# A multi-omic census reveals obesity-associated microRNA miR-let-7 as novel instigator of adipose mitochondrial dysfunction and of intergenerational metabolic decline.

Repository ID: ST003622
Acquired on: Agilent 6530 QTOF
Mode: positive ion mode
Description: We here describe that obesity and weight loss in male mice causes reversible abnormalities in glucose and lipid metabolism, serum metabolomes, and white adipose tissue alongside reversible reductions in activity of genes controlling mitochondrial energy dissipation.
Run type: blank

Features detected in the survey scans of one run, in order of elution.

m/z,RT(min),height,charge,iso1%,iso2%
251.160,0.95,2.0e3,-,-,-
172.956,0.95,2.0e3,-,-,-
239.937,0.95,1.1e3,-,-,-
152.903,0.95,9.4e2,-,-,-
124.078,0.95,8.2e2,-,-,-
174.955,0.95,7.7e2,-,-,-
185.139,0.95,1.7e3,-,-,-
102.051,0.95,1.6e3,-,-,-
219.148,0.95,1.3e3,-,-,-
113.071,0.95,1.1e3,-,-,-
183.086,0.95,8.3e2,-,-,-
146.081,0.96,2.5e3,-,-,-
149.125,0.96,2.1e3,-,-,-
132.088,0.96,1.7e3,-,-,-
194.110,0.96,1.5e3,-,-,-
276.158,0.96,1.3e3,-,-,-
218.982,0.96,1.2e3,-,-,-
191.938,0.96,8.6e2,-,-,-
272.862,0.96,7.8e2,-,-,-
201.988,0.97,8.0e2,-,-,-
160.095,0.97,1.4e3,-,-,-
61.039,0.97,1.2e3,-,-,-
119.044,0.97,8.8e2,-,-,-
199.979,0.98,2.4e3,-,-,-
195.993,0.98,1.6e3,-,-,-
183.994,0.98,1.8e3,-,-,-
325.161,0.98,1.8e3,-,-,-
163.077,0.98,1.2e3,-,-,-
178.069,0.99,2.7e3,-,-,-
177.008,0.99,2.1e3,-,-,-
323.143,0.99,1.1e3,-,-,-
209.973,0.99,8.7e2,-,-,-
163.019,0.99,2.8e3,-,-,-
244.951,0.99,2.1e3,-,-,-
139.086,0.99,1.5e3,-,-,-
86.519,0.99,1.0e3,-,-,-
192.979,0.99,9.5e2,-,-,-
160.058,0.99,8.8e2,-,-,-
183.989,1.00,1.6e3,-,-,-
206.121,1.00,1.2e3,-,-,-
163.071,1.00,1.2e3,-,-,-
140.966,1.00,9.0e2,-,-,-
187.998,1.00,8.9e2,-,-,-
94.504,1.00,1.8e3,-,-,-
201.019,1.00,1.6e3,-,-,-
194.116,1.00,1.3e3,-,-,-
235.125,1.00,9.3e2,-,-,-
159.112,1.01,1.8e3,-,-,-
193.117,1.01,1.7e3,-,-,-
82.021,1.01,1.0e3,-,-,-
228.988,1.02,2.7e3,-,-,-
132.097,1.02,1.2e3,-,-,-
159.966,1.02,9.9e2,-,-,-
235.130,1.02,9.6e2,-,-,-
217.102,1.02,9.1e2,-,-,-
247.130,1.02,1.6e3,-,-,-
134.043,1.02,1.5e3,-,-,-
184.984,1.02,1.5e3,-,-,-
129.078,1.02,1.4e3,-,-,-
102.127,1.02,8.1e2,-,-,-
240.957,1.03,1.7e3,-,-,-
224.987,1.03,1.6e3,-,-,-
230.122,1.03,1.5e3,-,-,-
363.115,1.03,1.2e3,-,-,-
270.016,1.03,1.0e3,-,-,-
234.143,1.03,7.6e2,-,-,-
231.133,1.03,2.0e3,-,-,-
230.126,1.03,1.2e3,-,-,-
144.096,1.04,1.0e3,-,-,-
281.983,1.04,8.9e2,-,-,-
232.141,1.04,8.7e2,-,-,-
236.946,1.04,8.6e2,-,-,-
119.085,1.04,8.3e2,-,-,-
91.505,1.04,9.4e2,-,-,-
247.943,1.04,8.3e2,-,-,-
197.997,1.05,8.8e2,-,-,-
123.054,1.05,8.3e2,-,-,-
234.952,1.05,1.8e3,-,-,-
199.028,1.05,8.8e2,-,-,-
145.040,1.05,8.4e2,-,-,-
180.990,1.06,1.6e3,-,-,-
134.116,1.06,1.5e3,-,-,-
143.130,1.06,9.0e2,-,-,-
178.070,1.06,1.1e3,-,-,-
293.171,1.07,2.1e3,-,-,-
109.944,1.07,8.8e2,-,-,-
146.078,1.07,7.9e2,-,-,-
60.986,1.08,9.6e2,-,-,-
145.034,1.08,1.2e3,-,-,-
149.097,1.08,8.8e2,-,-,-
140.964,1.09,1.4e3,-,-,-
144.039,1.09,1.2e3,-,-,-
147.111,1.09,9.1e2,-,-,-
217.105,1.09,8.0e2,-,-,-
263.075,1.09,2.4e3,-,-,-
102.050,1.09,1.7e3,-,-,-
109.948,1.09,8.8e2,-,-,-
247.944,1.09,8.2e2,-,-,-
142.045,1.10,2.2e3,-,-,-
257.970,1.10,1.1e3,-,-,-
177.960,1.10,1.1e3,-,-,-
108.961,1.10,1.0e3,-,-,-
173.081,1.10,7.8e2,-,-,-
257.966,1.11,1.0e3,-,-,-
203.140,1.11,3.0e3,-,-,-
136.059,1.11,1.1e3,-,-,-
247.165,1.12,2.0e3,-,-,-
172.960,1.12,1.2e3,-,-,-
199.985,1.12,8.4e2,-,-,-
127.086,1.12,8.4e2,-,-,-
294.017,1.12,8.0e2,-,-,-
132.102,1.12,7.8e2,-,-,-
159.002,1.13,2.5e3,-,-,-
236.943,1.13,8.0e2,-,-,-
124.087,1.13,1.3e3,-,-,-
101.078,1.13,1.1e3,-,-,-
236.938,1.14,1.2e3,-,-,-
145.037,1.14,1.2e3,-,-,-
60.048,1.14,1.0e3,-,-,-
116.976,1.14,3.4e3,-,-,-
183.987,1.14,1.8e3,-,-,-
287.889,1.14,1.2e3,-,-,-
216.122,1.15,2.1e3,-,-,-
154.968,1.15,1.9e3,-,-,-
266.157,1.15,9.3e2,-,-,-
110.010,1.15,2.1e3,-,-,-
142.054,1.15,1.4e3,-,-,-
151.093,1.15,8.2e2,-,-,-
109.073,1.15,7.7e2,-,-,-
149.986,1.16,1.2e3,-,-,-
124.085,1.16,9.9e2,-,-,-
288.145,1.16,9.9e2,-,-,-
261.112,1.16,8.8e2,-,-,-
184.985,1.16,1.9e3,-,-,-
178.121,1.16,1.4e3,-,-,-
234.956,1.16,1.3e3,-,-,-
197.996,1.16,1.0e3,-,-,-
160.057,1.16,7.7e2,-,-,-
178.071,1.17,3.3e3,-,-,-
223.988,1.17,1.7e3,-,-,-
187.047,1.17,1.7e3,-,-,-
60.052,1.17,9.8e2,-,-,-
142.085,1.17,8.5e2,-,-,-
207.985,1.18,2.4e3,-,-,-
234.948,1.18,1.1e3,-,-,-
144.036,1.18,1.1e3,-,-,-
90.008,1.18,1.4e3,-,-,-
249.018,1.18,9.4e2,-,-,-
320.159,1.19,1.6e3,-,-,-
174.111,1.20,7.8e2,-,-,-
106.169,1.20,3.4e3,-,-,-
391.283,1.20,1.9e3,1,27,-
130.094,1.20,1.2e3,-,-,-
234.954,1.20,1.0e3,-,-,-
243.005,1.20,9.3e2,-,-,-
304.148,1.21,2.8e3,-,-,-
694.140,1.21,8.0e2,-,-,-
127.546,1.21,1.1e3,-,-,-
229.021,1.22,1.1e3,-,-,-
132.002,1.22,9.7e2,-,-,-
161.042,1.22,2.5e3,-,-,-
130.045,1.22,2.4e3,-,-,-
176.052,1.22,8.3e2,-,-,-
218.033,1.23,3.5e3,-,-,-
206.102,1.23,2.9e3,-,-,-
153.056,1.23,2.5e3,-,-,-
254.027,1.23,1.6e3,-,-,-
351.106,1.23,1.4e3,-,-,-
88.509,1.23,1.0e3,-,-,-
202.057,1.23,7.8e2,-,-,-
204.046,1.24,2.0e3,-,-,-
233.001,1.24,1.3e3,-,-,-
72.937,1.24,1.1e3,-,-,-
176.047,1.24,1.1e3,-,-,-
113.963,1.24,2.9e3,-,-,-
291.115,1.24,2.8e3,-,-,-
217.079,1.24,2.4e3,-,-,-
204.044,1.24,2.3e3,-,-,-
135.530,1.24,2.3e3,-,-,-
321.073,1.24,2.2e3,-,-,-
172.034,1.24,2.0e3,-,-,-
99.042,1.24,9.1e2,-,-,-
106.013,1.25,1.8e3,-,-,-
98.025,1.25,1.3e3,-,-,-
232.011,1.25,7.9e2,-,-,-
419.314,1.25,1.0e3,-,-,-
188.000,1.25,9.7e2,-,-,-
159.004,1.26,2.0e3,-,-,-
195.991,1.26,1.5e3,-,-,-
219.169,1.26,7.7e2,-,-,-
139.049,1.27,2.6e3,-,-,-
223.988,1.27,1.8e3,-,-,-
195.122,1.27,8.6e2,-,-,-
96.962,1.28,1.0e3,-,-,-
287.887,1.28,9.5e2,-,-,-
60.986,1.28,7.7e2,-,-,-
173.076,1.29,1.3e3,-,-,-
143.959,1.29,1.3e3,-,-,-
109.075,1.29,9.1e2,-,-,-
123.058,1.29,8.6e2,-,-,-
247.945,1.29,8.5e2,-,-,-
142.054,1.30,1.3e3,-,-,-
263.077,1.30,2.4e3,-,-,-
144.036,1.30,1.4e3,-,-,-
214.140,1.30,1.4e3,-,-,-
158.104,1.30,8.9e2,-,-,-
143.993,1.31,9.2e2,-,-,-
186.979,1.31,1.0e3,-,-,-
98.095,1.31,9.1e2,-,-,-
266.157,1.31,8.4e2,-,-,-
159.003,1.32,2.2e3,-,-,-
91.503,1.32,1.1e3,-,-,-
197.999,1.32,1.1e3,-,-,-
247.941,1.32,9.0e2,-,-,-
287.892,1.32,8.3e2,-,-,-
248.148,1.32,2.1e3,-,-,-
315.998,1.32,1.7e3,-,-,-
257.967,1.32,1.4e3,-,-,-
149.989,1.32,1.2e3,-,-,-
293.170,1.32,1.2e3,-,-,-
224.125,1.32,1.1e3,-,-,-
249.145,1.33,3.7e3,-,-,-
245.044,1.33,3.5e3,-,-,-
255.025,1.33,1.5e3,-,-,-
254.159,1.33,1.2e3,-,-,-
393.117,1.33,9.8e2,-,-,-
435.092,1.33,9.4e2,-,-,-
269.010,1.33,3.4e3,-,-,-
229.975,1.33,1.7e3,-,-,-
301.026,1.33,1.7e3,-,-,-
163.079,1.33,1.4e3,-,-,-
218.979,1.33,1.2e3,-,-,-
234.951,1.33,1.2e3,-,-,-
298.963,1.33,8.1e2,-,-,-
135.021,1.34,1.9e3,-,-,-
157.009,1.34,1.8e3,-,-,-
176.092,1.34,1.3e3,-,-,-
136.062,1.34,8.9e2,-,-,-
142.048,1.35,2.9e3,-,-,-
280.104,1.35,1.8e3,-,-,-
178.122,1.35,1.3e3,-,-,-
148.519,1.35,9.3e2,-,-,-
101.080,1.35,8.1e2,-,-,-
265.139,1.35,2.6e3,-,-,-
183.041,1.36,3.7e3,-,-,-
130.966,1.36,1.2e3,-,-,-
173.075,1.36,8.3e2,-,-,-
174.034,1.37,1.5e3,-,-,-
202.029,1.37,1.4e3,-,-,-
100.934,1.37,7.7e2,-,-,-
136.057,1.37,1.2e3,-,-,-
151.093,1.37,7.9e2,-,-,-
113.963,1.38,2.2e3,-,-,-
120.020,1.38,1.2e3,-,-,-
129.013,1.38,1.0e3,-,-,-
149.529,1.38,1.0e3,-,-,-
262.001,1.38,3.4e3,-,-,-
200.031,1.38,3.0e3,-,-,-
246.029,1.38,2.2e3,-,-,-
391.283,1.38,1.9e3,-,-,-
105.077,1.38,1.2e3,-,-,-
193.927,1.38,1.1e3,-,-,-
113.042,1.38,8.9e2,-,-,-
74.060,1.39,3.0e3,-,-,-
135.076,1.39,2.6e3,-,-,-
87.068,1.39,1.2e3,-,-,-
246.130,1.39,9.7e2,-,-,-
419.311,1.39,8.2e2,-,-,-
192.118,1.40,7.8e2,-,-,-
413.262,1.41,8.1e2,-,-,-
154.971,1.41,2.0e3,-,-,-
231.069,1.41,1.3e3,-,-,-
164.088,1.41,9.8e2,-,-,-
91.506,1.41,9.1e2,-,-,-
200.995,1.41,7.9e2,-,-,-
132.066,1.42,3.3e3,-,-,-
193.119,1.42,2.0e3,-,-,-
171.075,1.42,1.3e3,-,-,-
143.993,1.42,1.2e3,-,-,-
60.986,1.42,9.6e2,-,-,-
236.940,1.42,8.9e2,-,-,-
694.138,1.42,7.9e2,-,-,-
156.974,1.42,8.2e2,-,-,-
96.045,1.43,1.3e3,-,-,-
317.168,1.43,1.0e3,-,-,-
186.973,1.43,8.3e2,-,-,-
183.091,1.43,8.7e2,-,-,-
419.318,1.43,8.1e2,-,-,-
124.089,1.44,1.7e3,-,-,-
180.989,1.44,1.6e3,-,-,-
198.009,1.44,1.5e3,-,-,-
287.888,1.44,9.1e2,-,-,-
166.086,1.45,3.7e3,-,-,-
202.179,1.45,3.1e3,1,14,-
143.131,1.46,8.5e2,-,-,-
128.068,1.46,1.4e3,-,-,-
142.054,1.46,1.3e3,-,-,-
107.089,1.47,1.5e3,-,-,-
200.995,1.47,8.9e2,-,-,-
139.051,1.47,2.4e3,-,-,-
140.961,1.47,1.2e3,-,-,-
236.940,1.47,8.7e2,-,-,-
151.095,1.48,8.3e2,-,-,-
215.043,1.49,1.8e3,-,-,-
195.993,1.49,1.7e3,-,-,-
178.122,1.49,1.6e3,-,-,-
60.046,1.49,1.1e3,-,-,-
944.993,1.49,9.8e2,-,-,-
214.067,1.49,9.5e2,-,-,-
263.121,1.49,3.0e3,-,-,-
164.089,1.49,1.0e3,-,-,-
172.957,1.49,9.0e2,-,-,-
167.012,1.50,3.1e3,-,-,-
257.965,1.50,1.3e3,-,-,-
229.978,1.50,9.3e2,-,-,-
269.111,1.51,8.3e2,-,-,-
145.035,1.51,1.4e3,-,-,-
171.991,1.51,7.9e2,-,-,-
159.968,1.52,1.5e3,-,-,-
91.505,1.52,1.0e3,-,-,-
186.979,1.52,8.8e2,-,-,-
181.988,1.52,1.2e3,-,-,-
287.891,1.52,7.6e2,-,-,-
159.004,1.53,2.2e3,-,-,-
162.110,1.53,1.4e3,-,-,-
198.003,1.53,1.1e3,-,-,-
132.003,1.53,8.6e2,-,-,-
217.103,1.53,8.2e2,-,-,-
89.009,1.53,8.0e2,-,-,-
156.063,1.54,3.5e3,-,-,-
60.049,1.54,1.1e3,-,-,-
145.038,1.54,1.1e3,-,-,-
88.981,1.54,8.9e2,-,-,-
287.888,1.55,8.4e2,-,-,-
107.088,1.56,1.1e3,-,-,-
193.928,1.56,1.2e3,-,-,-
182.039,1.56,1.1e3,-,-,-
149.986,1.57,1.5e3,-,-,-
220.117,1.57,1.3e3,-,-,-
183.093,1.57,7.8e2,-,-,-
180.991,1.58,1.6e3,-,-,-
116.106,1.58,1.3e3,-,-,-
144.033,1.58,1.3e3,-,-,-
116.069,1.58,8.9e2,-,-,-
132.064,1.58,2.2e3,-,-,-
172.168,1.58,9.8e2,-,-,-
132.095,1.58,9.8e2,-,-,-
154.047,1.59,1.8e3,-,-,-
109.076,1.59,1.1e3,-,-,-
89.006,1.59,9.2e2,-,-,-
109.945,1.59,8.3e2,-,-,-
223.993,1.59,2.3e3,-,-,-
100.157,1.59,8.4e2,-,-,-
56.943,1.61,1.2e3,-,-,-
108.962,1.63,1.0e3,-,-,-
314.133,1.63,9.6e2,-,-,-
106.170,1.63,8.1e2,-,-,-
159.970,1.63,1.3e3,-,-,-
199.027,1.63,1.0e3,-,-,-
214.078,1.63,9.7e2,-,-,-
144.982,1.63,7.6e2,-,-,-
197.998,1.64,1.2e3,-,-,-
233.115,1.64,9.0e2,-,-,-
145.039,1.64,1.2e3,-,-,-
413.268,1.64,9.5e2,-,-,-
151.094,1.65,8.5e2,-,-,-
257.968,1.65,1.5e3,-,-,-
181.986,1.65,1.4e3,-,-,-
234.994,1.65,8.7e2,-,-,-
332.168,1.65,8.3e2,-,-,-
200.993,1.65,8.0e2,-,-,-
142.088,1.65,7.9e2,-,-,-
90.008,1.66,1.5e3,-,-,-
161.127,1.66,8.9e2,-,-,-
193.931,1.67,9.1e2,-,-,-
217.108,1.67,8.9e2,-,-,-
287.890,1.67,8.6e2,-,-,-
182.080,1.67,1.5e3,-,-,-
130.966,1.67,1.2e3,-,-,-
96.961,1.68,1.1e3,-,-,-
308.032,1.68,1.8e3,-,-,-
144.037,1.68,1.6e3,-,-,-
140.961,1.68,1.3e3,-,-,-
102.127,1.68,9.4e2,-,-,-
227.064,1.68,7.8e2,-,-,-
195.122,1.68,7.6e2,-,-,-
136.057,1.69,1.6e3,-,-,-
89.007,1.69,8.7e2,-,-,-
287.888,1.69,8.3e2,-,-,-
178.124,1.69,1.6e3,-,-,-
96.959,1.69,8.9e2,-,-,-
223.993,1.70,2.8e3,-,-,-
151.035,1.70,1.8e3,-,-,-
171.993,1.70,8.0e2,-,-,-
193.930,1.71,1.2e3,-,-,-
123.059,1.71,8.4e2,-,-,-
257.968,1.72,1.6e3,-,-,-
180.992,1.72,1.4e3,-,-,-
142.055,1.72,1.4e3,-,-,-
224.129,1.72,9.0e2,-,-,-
